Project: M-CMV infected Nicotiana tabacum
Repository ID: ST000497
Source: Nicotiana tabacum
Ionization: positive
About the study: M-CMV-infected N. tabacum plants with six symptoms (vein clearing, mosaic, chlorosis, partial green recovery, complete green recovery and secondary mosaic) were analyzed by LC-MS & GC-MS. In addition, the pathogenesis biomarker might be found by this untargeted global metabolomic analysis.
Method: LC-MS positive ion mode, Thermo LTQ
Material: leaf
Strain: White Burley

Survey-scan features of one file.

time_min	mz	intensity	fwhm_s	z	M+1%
5.08	912.9	2.0e4	5	-	-
5.08	932.6	2.0e4	8	-	-
5.08	647.4	1.9e4	2	-	-
5.08	605.6	1.9e4	3	-	-
5.08	610.2	1.8e4	4	-	-
5.08	950.9	1.6e4	5	-	-
5.08	551.6	1.5e4	5	-	-
5.09	729.0	6.5e4	3	1	62
5.09	728.1	5.2e4	3	-	-
5.09	945.8	3.9e4	5	-	-
5.09	930.9	3.7e4	4	-	-
5.09	941.7	3.1e4	2	-	-
5.09	295.3	2.7e4	6	-	-
5.09	566.7	2.6e4	4	-	-
5.09	940.8	2.6e4	7	-	-
5.09	726.9	2.6e4	2	-	-
5.09	960.8	2.5e4	6	-	-
5.09	927.8	2.3e4	5	-	-
5.09	911.8	2.1e4	6	-	-
5.09	510.6	1.7e4	3	-	-
5.09	773.5	1.5e4	12	-	-
5.10	381.4	4.6e4	2	-	-
5.10	729.5	4.3e4	2	-	-
5.10	728.7	4.2e4	3	-	-
5.10	890.1	2.8e4	2	-	-
5.10	655.4	2.7e4	5	-	-
5.10	934.9	2.5e4	3	-	-
5.10	683.6	2.3e4	3	-	-
5.10	831.7	2.2e4	8	-	-
5.10	649.5	2.1e4	3	-	-
5.10	749.6	1.6e4	6	-	-
5.10	709.7	2.4e4	5	-	-
5.10	609.6	2.0e4	3	-	-
5.10	927.0	2.0e4	9	-	-
5.10	527.5	1.8e4	3	1	50
5.10	909.7	1.7e4	21	-	-
5.10	380.5	1.4e4	3	-	-
5.11	342.8	3.2e4	3	-	-
5.11	402.5	2.8e4	2	-	-
5.11	862.0	2.6e4	5	-	-
